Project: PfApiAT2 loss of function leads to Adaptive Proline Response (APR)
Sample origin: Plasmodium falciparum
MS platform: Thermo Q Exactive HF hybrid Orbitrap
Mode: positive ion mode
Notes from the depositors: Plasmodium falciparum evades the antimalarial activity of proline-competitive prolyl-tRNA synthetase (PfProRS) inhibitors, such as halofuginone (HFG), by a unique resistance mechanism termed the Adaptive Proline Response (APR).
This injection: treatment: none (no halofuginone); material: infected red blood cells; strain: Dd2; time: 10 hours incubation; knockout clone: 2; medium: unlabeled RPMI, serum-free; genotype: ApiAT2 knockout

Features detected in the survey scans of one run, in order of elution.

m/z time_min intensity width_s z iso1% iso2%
370.331 2.06 2.0e6 2 1 23 -
368.315 2.06 1.8e6 2 1 21 -
123.081 2.06 1.6e6 5 - - -
183.101 2.06 9.5e5 5 - - -
380.336 2.06 8.8e5 2 1 21 -
613.264 2.06 8.0e5 2 1 42 -
394.352 2.06 7.5e5 2 1 18 -
324.289 2.06 7.5e5 3 1 23 -
267.159 2.06 7.2e5 4 1 17 -
347.159 2.06 6.9e5 3 1 21 -
141.091 2.06 6.0e5 5 - - -
298.273 2.06 5.9e5 2 - - -
101.060 2.06 5.8e5 3 - - -
363.309 2.06 5.5e5 2 - - -
200.201 2.06 5.3e5 2 - - -
293.195 2.06 5.2e5 2 - - -
581.238 2.06 3.7e5 2 - - -
332.294 2.06 3.6e5 2 - - -
195.138 2.06 3.3e5 5 - - -
235.154 2.06 3.3e5 2 - - -
364.284 2.06 3.1e5 3 - - -
99.044 2.06 3.0e5 7 - - -
149.096 2.06 2.8e5 5 - - -
340.247 2.06 2.8e5 2 - - -
450.201 2.06 2.7e5 2 - - -
419.351 2.06 2.6e5 3 - - -
182.081 2.06 2.4e5 2 - - -
233.153 2.06 2.4e5 4 - - -
372.346 2.06 2.3e6 2 1 24 -
200.164 2.06 1.4e6 2 1 12 -
350.305 2.06 1.4e6 3 1 25 -
306.242 2.06 1.3e6 2 - - -
109.101 2.06 1.2e6 2 - - -
183.078 2.06 9.8e5 2 - - -
250.177 2.06 9.2e5 2 - - -
361.138 2.06 8.8e5 3 1 25 -
528.234 2.06 8.5e5 2 1 28 -
167.106 2.06 8.1e5 4 - - -
366.299 2.06 8.0e5 3 - - -
161.132 2.06 7.0e5 2 - - -
229.180 2.06 6.6e5 2 - - -
375.154 2.06 6.5e5 2 1 24 -
115.076 2.06 6.4e5 4 - - -
345.143 2.06 6.2e5 5 - - -
377.044 2.06 6.1e5 2 - - -
645.290 2.06 6.1e5 2 1 29 -
184.133 2.06 6.0e5 2 - - -
137.096 2.06 5.5e5 5 - - -
482.228 2.06 5.4e5 2 1 31 -
348.289 2.06 5.4e5 3 1 32 -
133.101 2.06 5.3e5 2 - - -
151.148 2.06 5.2e5 2 - - -
391.149 2.06 5.2e5 2 - - -
153.091 2.06 5.1e5 7 - - -
119.086 2.06 5.0e5 3 - - -
111.081 2.06 5.0e5 5 - - -
496.207 2.06 4.8e5 2 - - -
283.117 2.06 4.8e5 3 - - -
329.149 2.06 4.7e5 6 - - -
172.169 2.06 4.2e5 2 - - -
382.294 2.06 3.9e5 2 - - -
85.065 2.06 3.8e5 3 - - -
673.285 2.06 3.8e5 4 1 48 -
107.086 2.06 3.8e5 4 - - -
313.117 2.06 3.3e5 2 - - -
109.065 2.06 3.1e5 5 - - -
464.181 2.06 3.0e5 2 - - -
386.326 2.06 3.0e5 2 - - -
239.200 2.06 3.0e5 2 - - -
135.117 2.06 3.0e5 3 - - -
368.263 2.06 2.7e5 2 - - -
335.221 2.06 2.6e5 3 - - -
232.190 2.06 2.6e5 2 - - -
155.046 2.06 2.5e5 2 - - -
197.117 2.06 2.5e5 5 - - -
181.026 2.07 2.2e6 2 - - -
333.144 2.07 2.0e6 2 1 20 -
163.133 2.07 1.7e6 8 1 11 17
300.289 2.07 1.7e6 2 1 17 -
197.153 2.07 1.5e6 2 1 14 -
147.931 2.07 1.5e6 2 - - -
179.143 2.07 1.4e6 2 1 16 -
212.164 2.07 1.3e6 2 1 12 -
149.930 2.07 1.3e6 2 - - -
254.211 2.07 1.3e6 2 1 17 -
438.378 2.07 1.2e6 2 1 24 -
424.362 2.07 1.1e6 2 1 23 -
155.106 2.07 1.0e6 3 - - -
482.405 2.07 9.3e5 2 1 30 -
488.357 2.07 9.2e5 2 1 34 -
296.258 2.07 9.0e5 2 1 25 -
444.331 2.07 9.0e5 2 1 30 -
95.086 2.07 8.9e5 2 - - -
190.957 2.07 8.8e5 2 - - -
198.076 2.07 8.7e5 2 - - -
468.389 2.07 8.5e5 2 1 27 -
268.227 2.07 8.5e5 2 1 23 -
385.346 2.07 8.4e5 2 1 30 -
240.195 2.07 7.9e5 2 - - -
532.384 2.07 7.7e5 2 1 36 -
188.957 2.07 7.4e5 2 - - -
198.052 2.07 7.4e5 2 - - -
212.092 2.07 7.3e5 4 - - -
198.149 2.07 7.0e5 2 - - -
458.347 2.07 6.8e5 2 1 25 -
242.175 2.07 6.6e5 2 - - -
312.252 2.07 6.5e5 2 - - -
209.117 2.07 6.5e5 3 - - -
121.101 2.07 6.2e5 4 - - -
353.047 2.07 6.1e5 2 - - -
502.373 2.07 5.8e5 2 1 28 -
97.065 2.07 5.6e5 6 - - -
526.431 2.07 5.5e5 2 1 30 -
496.420 2.07 5.2e5 2 - - -
172.133 2.07 5.0e5 4 - - -
253.179 2.07 5.0e5 5 - - -
452.394 2.07 4.9e5 2 - - -
512.415 2.07 4.9e5 2 1 29 -
377.170 2.07 4.8e5 2 - - -
151.111 2.07 4.8e5 3 - - -
384.310 2.07 4.6e5 2 - - -
294.242 2.07 4.4e5 2 - - -
272.221 2.07 4.4e5 2 - - -
129.091 2.07 4.1e5 2 - - -
331.128 2.07 4.1e5 2 - - -
169.122 2.07 4.0e5 3 - - -
154.086 2.07 4.0e5 3 - - -
139.075 2.07 3.9e5 6 - - -
123.117 2.07 3.9e5 4 - - -
181.122 2.07 3.8e5 6 - - -
183.138 2.07 3.7e5 2 - - -
147.116 2.07 3.7e5 2 - - -
576.410 2.07 3.7e5 2 - - -
540.446 2.07 3.6e5 2 - - -
179.106 2.07 3.5e5 6 - - -
139.111 2.07 3.5e5 5 - - -
208.169 2.07 3.4e5 2 - - -
752.398 2.07 3.4e5 2 - - -
135.080 2.07 3.3e5 4 - - -
149.132 2.07 3.2e5 2 - - -
546.400 2.07 3.2e5 2 - - -
217.107 2.07 3.1e5 9 - - -
199.169 2.07 3.1e5 3 - - -
180.174 2.07 3.1e5 1 - - -
97.101 2.07 3.0e5 2 - - -
127.075 2.07 3.0e5 5 - - -
237.148 2.07 2.8e5 5 - - -
678.362 2.07 2.8e5 2 - - -
401.159 2.07 2.8e5 2 - - -
89.060 2.07 2.8e5 4 - - -
270.242 2.07 2.8e5 2 - - -
223.133 2.07 2.7e5 5 - - -
230.102 2.07 2.7e5 3 - - -
227.164 2.07 2.7e5 2 - - -
314.304 2.07 2.7e5 2 - - -
238.216 2.07 2.7e5 2 - - -
83.086 2.07 2.6e5 2 - - -
241.143 2.07 2.4e5 5 - - -
440.358 2.07 2.4e5 2 - - -
603.534 2.07 1.7e6 2 1 38 -
601.519 2.07 1.6e6 2 1 46 -
599.503 2.07 1.0e6 2 1 48 -
207.159 2.07 9.6e5 3 - - -
251.164 2.07 7.6e5 4 - - -
401.340 2.07 6.9e5 3 1 31 -
397.382 2.07 6.7e5 2 1 33 -
227.211 2.07 6.2e5 2 - - -
230.174 2.07 5.6e5 2 - - -
107.070 2.07 5.4e5 2 - - -
700.571 2.07 5.3e5 2 1 42 -
186.149 2.07 5.3e5 2 - - -
258.206 2.07 4.6e5 2 - - -
229.193 2.07 4.5e5 2 - - -
181.158 2.07 4.5e5 3 - - -
215.164 2.07 4.3e5 3 - - -
625.518 2.07 4.2e5 2 - - -
163.148 2.07 4.2e5 2 - - -
81.070 2.07 3.6e5 3 - - -
125.096 2.07 3.4e5 5 - - -
235.169 2.07 3.3e5 9 - - -
249.148 2.07 3.0e5 4 - - -
210.185 2.07 2.9e5 2 - - -
249.184 2.07 2.8e5 5 - - -
282.242 2.07 2.7e5 1 - - -
597.487 2.07 2.6e5 2 - - -
605.549 2.07 2.6e5 4 - - -
245.138 2.07 2.5e5 3 - - -
387.303 2.07 2.5e5 1 - - -
575.503 2.08 5.7e5 2 1 40 -
170.117 2.08 4.1e5 3 - - -
313.273 2.08 1.2e6 17 - - -
118.065 2.08 1.0e6 3 - - -
577.518 2.08 8.3e5 3 1 38 -
341.304 2.08 5.6e5 5 - - -
550.628 2.08 4.1e5 5 1 36 -
520.508 2.08 3.5e5 2 1 37 -
73.065 2.08 2.8e5 10 - - -
760.583 2.08 2.7e5 2 - - -
627.533 2.08 2.6e5 2 - - -
339.288 2.09 1.8e6 19 1 26 -
284.330 2.09 1.1e6 8 - - -
186.212 2.09 3.6e5 1 - - -
229.143 2.09 3.4e5 3 - - -
337.273 2.09 3.0e5 6 - - -
83.060 2.09 3.2e5 7 - - -
462.349 2.10 2.4e5 14 - - -
214.100 2.10 2.6e5 8 - - -
160.022 2.11 2.4e5 12 - - -
130.159 2.13 2.0e6 9 - - -
230.140 2.13 1.1e6 14 - - -
166.097 2.13 3.3e5 17 - - -
334.293 2.14 4.1e5 9 - - -
186.212 2.14 3.9e5 5 - - -
147.076 2.14 2.9e5 10 - - -
227.033 2.14 2.6e5 10 - - -
80.948 2.16 3.8e5 6 - - -
338.049 2.16 4.8e5 6 - - -
444.056 2.16 2.9e5 6 - - -
211.063 2.17 3.6e5 5 - - -
336.052 2.17 2.5e5 8 - - -
187.218 2.17 2.5e5 4 1 21 -
446.053 2.18 3.2e5 9 - - -
340.046 2.18 3.1e5 10 - - -
638.571 2.21 1.1e6 22 1 40 -
612.555 2.21 9.6e5 23 1 43 -
636.555 2.21 5.9e5 15 - - -
660.555 2.21 2.8e5 15 - - -
146.081 2.21 2.8e5 21 - - -
641.590 2.21 2.6e5 15 - - -
74.096 2.22 1.0e6 5 - - -
640.586 2.22 5.7e5 15 - - -
637.558 2.22 2.8e5 13 - - -
186.230 2.24 2.4e5 5 - - -
634.539 2.26 3.0e5 16 - - -
610.539 2.27 3.3e5 20 - - -
74.096 2.28 1.3e6 36 - - -
130.159 2.30 8.1e5 7 - - -
675.674 2.36 2.5e5 8 1 45 14
487.297 2.37 1.4e6 7 1 32 6
532.355 2.37 6.1e5 5 1 35 7
354.336 2.37 3.9e5 16 - - -
336.325 2.37 5.6e5 14 1 24 -
158.154 2.37 3.9e5 11 1 12 -
256.227 2.41 6.3e5 5 1 16 -
315.133 2.41 6.0e5 7 1 25 -
244.081 2.42 3.3e5 6 - - -
250.177 2.42 5.4e5 4 - - -
273.253 2.42 2.8e5 4 - - -
211.169 2.43 2.5e6 3 1 13 -
193.159 2.43 2.2e6 3 1 14 -
175.148 2.43 1.1e6 3 1 13 -
328.320 2.43 4.4e5 3 1 21 -
109.101 2.43 4.2e5 14 - - -
130.159 2.43 6.7e5 4 - - -
372.346 2.43 5.8e5 2 1 27 -
161.132 2.43 3.1e5 4 1 15 -
197.153 2.44 7.7e5 3 1 15 -
179.143 2.44 5.9e5 3 1 17 -
300.289 2.44 3.5e5 2 1 22 -
95.086 2.44 2.8e5 5 - - -
73.065 2.44 2.7e5 7 - - -
207.159 2.45 1.0e6 6 - - -
200.164 2.45 8.8e5 4 1 10 -
212.164 2.46 7.3e5 5 1 13 -
301.118 2.47 1.8e6 11 1 20 -
333.144 2.47 7.5e5 10 - - -
186.149 2.48 3.5e5 7 - - -
242.211 2.49 5.1e5 10 - - -
198.149 2.50 3.9e5 6 1 13 -
102.091 2.50 3.2e5 9 - - -
212.092 2.51 4.0e5 10 - - -
172.133 2.55 8.1e5 12 1 11 -
118.065 2.55 5.7e5 20 - - -
650.136 2.55 3.4e5 13 - - -
617.178 2.56 2.8e5 8 - - -
155.106 2.58 4.7e5 17 1 11 -
108.081 2.59 6.8e5 12 - - -
616.175 2.59 6.7e5 8 - - -
570.170 2.65 3.9e5 9 - - -
361.138 2.65 7.8e5 20 1 18 -
181.158 2.66 2.6e5 11 - - -
216.195 2.67 2.8e6 10 1 12 -
108.081 2.67 7.4e5 5 - - -
118.065 2.67 5.9e5 14 - - -
108.081 2.69 8.1e5 1 - - -
170.117 2.70 4.2e5 15 - - -
630.191 2.71 1.1e6 9 - - -
683.193 2.71 3.3e5 9 1 45 -
108.081 2.71 8.0e5 1 - - -
113.035 2.72 5.0e5 7 - - -
631.194 2.72 4.0e5 9 - - -
200.092 2.72 2.9e5 19 - - -
127.050 2.74 6.9e5 11 - - -
113.035 2.74 5.1e5 1 - - -
188.228 2.76 2.8e5 26 - - -
108.081 2.77 8.7e5 3 - - -
356.066 2.77 7.5e5 9 1 13 -
127.050 2.78 1.0e6 2 - - -
336.316 2.78 7.2e5 27 - - -
251.185 2.78 6.7e5 16 - - -
179.128 2.78 2.6e5 12 - - -
186.213 2.78 2.5e5 4 - - -
169.086 2.78 2.5e5 38 - - -
265.003 2.79 1.3e6 45 - - -
130.159 2.79 9.8e5 25 - - -
193.143 2.79 3.5e5 11 - - -
340.046 2.79 2.8e5 17 - - -
186.230 2.79 2.5e5 9 - - -
309.226 2.80 3.3e5 14 1 23 -
113.035 2.82 7.0e5 6 - - -
127.050 2.82 1.3e6 2 - - -
108.081 2.82 1.0e6 4 1 8 -
186.213 2.84 2.4e5 7 - - -
267.097 2.84 4.0e5 3 1 14 -
192.051 2.84 3.2e5 5 - - -
120.045 2.84 2.6e5 3 - - -
118.065 2.84 4.9e5 2 - - -
666.131 2.85 3.6e5 3 - - -
686.175 2.86 3.1e5 3 - - -
674.133 2.86 1.1e6 5 1 49 -
697.209 2.86 8.7e5 5 - - -
670.145 2.87 2.5e5 3 - - -
74.351 2.87 5.0e5 1 - - -
699.207 2.87 3.8e5 3 - - -
74.352 2.88 1.4e6 2 - - -
74.463 2.88 5.4e5 3 - - -
74.574 2.90 4.1e5 3 - - -
74.352 2.91 1.6e6 3 - - -
619.184 2.91 1.2e6 22 1 15 -
668.187 2.91 7.9e5 23 - - -
118.065 2.91 6.6e5 6 - - -
74.463 2.91 6.1e5 3 - - -
650.157 2.91 5.9e5 22 - - -
72.460 2.91 4.3e5 4 - - -
74.096 2.91 2.7e5 3 - - -
74.351 2.91 5.3e5 3 - - -
72.460 2.93 3.7e5 1 - - -
658.205 2.94 2.9e5 20 1 27 -
616.134 2.95 6.0e5 18 1 37 -
690.107 2.95 4.9e5 2 1 35 -
74.463 2.96 5.0e5 2 - - -
74.352 2.98 1.6e6 3 - - -
74.463 2.98 5.8e5 2 - - -
72.460 2.98 4.2e5 4 - - -
616.108 2.98 2.6e5 18 1 38 -
617.125 2.98 2.4e5 21 - - -
657.202 2.99 5.9e5 20 - - -
651.143 3.00 2.0e6 30 - - -
665.167 3.00 4.3e5 15 - - -
700.136 3.00 3.7e5 8 - - -
684.140 3.02 2.9e5 19 - - -
74.352 3.02 1.5e6 3 - - -
74.463 3.02 5.3e5 1 - - -
72.460 3.02 4.0e5 1 - - -
74.096 3.04 3.6e5 6 - - -
648.166 3.04 2.7e5 18 - - -
118.065 3.05 5.8e5 8 - - -
74.463 3.05 5.6e5 2 - - -
74.574 3.05 4.3e5 2 - - -
74.352 3.06 1.5e6 2 - - -
669.155 3.06 9.0e5 7 - - -
74.352 3.09 1.3e6 1 - - -
74.096 3.09 3.0e5 3 - - -
74.463 3.09 5.1e5 2 - - -
74.096 3.11 4.0e5 2 - - -
72.460 3.11 4.0e5 2 - - -
118.065 3.12 6.2e5 3 - - -
667.183 3.13 2.1e6 23 - - -
74.352 3.13 1.5e6 6 - - -
74.574 3.13 4.5e5 10 - - -
72.460 3.13 4.1e5 1 - - -
108.081 3.13 7.9e5 5 - - -
74.096 3.13 4.2e5 1 - - -
698.212 3.13 3.6e5 15 - - -
656.156 3.13 2.9e5 22 - - -
632.170 3.15 2.1e6 27 - - -
668.146 3.15 1.3e6 26 - - -
655.153 3.15 1.3e6 23 - - -
673.181 3.15 9.2e5 24 - - -
74.463 3.15 5.2e5 2 - - -
72.460 3.15 4.0e5 2 - - -
670.148 3.15 3.4e5 18 - - -
686.176 3.15 3.1e5 12 - - -
699.206 3.15 3.1e5 15 - - -
669.133 3.15 2.8e5 13 - - -
687.170 3.15 3.1e5 8 1 36 -
74.352 3.16 1.4e6 2 - - -
611.248 3.16 2.6e5 20 - - -
685.172 3.17 6.9e5 16 - - -
616.217 3.17 3.3e5 4 1 44 -
127.050 3.19 2.7e5 7 - - -
74.096 3.19 5.1e5 3 - - -
108.081 3.20 1.0e6 2 - - -
666.130 3.20 4.3e5 18 - - -
74.352 3.20 1.1e6 2 - - -
667.139 3.21 1.1e6 20 - - -
113.035 3.21 1.4e6 2 - - -
703.139 3.21 4.9e5 12 1 39 65
676.131 3.21 3.8e5 12 1 46 -
72.460 3.21 2.6e5 2 - - -
